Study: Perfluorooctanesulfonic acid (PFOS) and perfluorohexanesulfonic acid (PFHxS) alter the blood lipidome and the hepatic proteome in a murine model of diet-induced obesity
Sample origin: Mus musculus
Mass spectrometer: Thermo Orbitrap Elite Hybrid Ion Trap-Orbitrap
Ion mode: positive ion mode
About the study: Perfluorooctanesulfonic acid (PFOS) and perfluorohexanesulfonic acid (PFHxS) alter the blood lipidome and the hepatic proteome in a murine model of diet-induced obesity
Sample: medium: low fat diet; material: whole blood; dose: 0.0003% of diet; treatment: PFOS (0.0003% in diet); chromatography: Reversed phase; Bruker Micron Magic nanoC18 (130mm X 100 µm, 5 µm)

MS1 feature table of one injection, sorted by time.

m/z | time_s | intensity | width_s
648.165 | 2952 | 5.4e3 | 25
429.636 | 2952 | 5.2e3 | 61
641.088 | 2952 | 5.0e3 | 37
699.056 | 2965 | 9.6e3 | 88
429.652 | 2965 | 6.2e3 | 32
509.503 | 2973 | 8.1e3 | 20
355.339 | 2973 | 7.0e3 | 64
569.383 | 2977 | 1.4e4 | 28
547.402 | 2977 | 1.4e4 | 44
457.120 | 2977 | 1.2e4 | 48
531.101 | 2977 | 1.2e4 | 32
490.092 | 2977 | 1.1e4 | 44
368.425 | 2977 | 1.1e4 | 64
537.534 | 2977 | 1.1e4 | 44
853.247 | 2977 | 8.7e3 | 28
771.076 | 2977 | 8.6e3 | 52
355.481 | 2977 | 6.2e3 | 89
478.997 | 2977 | 5.9e3 | 20
428.740 | 2980 | 1.1e4 | 52
429.529 | 2980 | 6.9e3 | 28
354.346 | 2980 | 6.8e3 | 40
480.186 | 2988 | 1.0e4 | 39
1295.362 | 2988 | 7.1e3 | 56
1024.216 | 2988 | 6.9e3 | 24
399.038 | 2988 | 6.8e3 | 64
383.331 | 2992 | 1.4e4 | 60
607.620 | 2992 | 1.2e4 | 36
360.067 | 2992 | 1.0e4 | 24
715.088 | 2992 | 8.1e3 | 40
427.924 | 2996 | 1.3e4 | 35
730.140 | 2996 | 1.1e4 | 43
354.193 | 2996 | 1.1e4 | 35
400.379 | 2996 | 8.2e3 | 56
429.442 | 3000 | 1.4e4 | 39
459.136 | 3000 | 9.2e3 | 48
714.110 | 3000 | 9.0e3 | 39
414.064 | 3004 | 1.3e4 | 84
535.969 | 3004 | 1.1e4 | 84
374.102 | 3029 | 1.3e4 | 28
490.092 | 3054 | 3.6e3 | 38
813.681 | 3059 | 1.3e4 | 38
787.666 | 3059 | 1.2e4 | 33
703.572 | 3059 | 1.2e4 | 38
754.615 | 3059 | 9.7e3 | 42
785.650 | 3059 | 9.5e3 | 58
810.501 | 3059 | 8.8e3 | 29
615.192 | 3059 | 8.3e3 | 38
746.604 | 3059 | 7.8e3 | 33
370.355 | 3059 | 7.2e3 | 119
622.406 | 3059 | 6.8e3 | 42
790.532 | 3059 | 6.8e3 | 54
368.425 | 3059 | 5.7e3 | 38
620.151 | 3059 | 5.6e3 | 29
661.179 | 3059 | 5.5e3 | 33
813.617 | 3059 | 5.4e3 | 38
707.540 | 3059 | 5.2e3 | 38
516.306 | 3059 | 5.1e3 | 33
628.535 | 3059 | 4.9e3 | 54
570.425 | 3059 | 4.9e3 | 127
469.365 | 3059 | 4.3e3 | 34
483.133 | 3059 | 4.3e3 | 42
438.297 | 3059 | 4.3e3 | 29
647.500 | 3063 | 6.6e3 | 54
567.323 | 3063 | 5.1e3 | 33
834.597 | 3063 | 3.1e3 | 53
381.298 | 3067 | 9.3e3 | 59
497.149 | 3067 | 5.2e3 | 38
794.566 | 3067 | 4.0e3 | 33
393.298 | 3071 | 5.8e3 | 38
524.370 | 3075 | 1.0e4 | 42
546.354 | 3075 | 1.0e4 | 44
590.320 | 3075 | 8.6e3 | 33
353.267 | 3075 | 6.8e3 | 42
360.323 | 3075 | 6.0e3 | 25
543.324 | 3075 | 4.7e3 | 29
354.347 | 3075 | 4.6e3 | 21
522.345 | 3075 | 4.3e3 | 38
399.096 | 3075 | 3.8e3 | 16
441.333 | 3075 | 3.1e3 | 25
485.360 | 3075 | 2.6e3 | 21
409.329 | 3075 | 2.3e3 | 29
395.367 | 3079 | 1.2e4 | 116
482.324 | 3079 | 4.0e3 | 35
385.117 | 3079 | 3.0e3 | 28
748.619 | 3079 | 2.4e3 | 21
364.261 | 3088 | 3.7e3 | 71
455.336 | 3088 | 1.9e3 | 63
428.739 | 3092 | 1.7e3 | 16
355.338 | 3092 | 1.2e3 | 42
622.512 | 3096 | 3.0e3 | 20
606.552 | 3096 | 2.2e3 | 98
559.117 | 3096 | 1.4e3 | 20
385.378 | 3096 | 1.3e3 | 21
390.277 | 3096 | 1.3e3 | 56
747.607 | 3096 | 1.2e3 | 63
529.348 | 3096 | 9.8e2 | 16
720.588 | 3096 | 9.4e2 | 38
391.091 | 3099 | 3.3e3 | 20
391.591 | 3099 | 3.3e3 | 20
495.266 | 3099 | 1.2e3 | 53
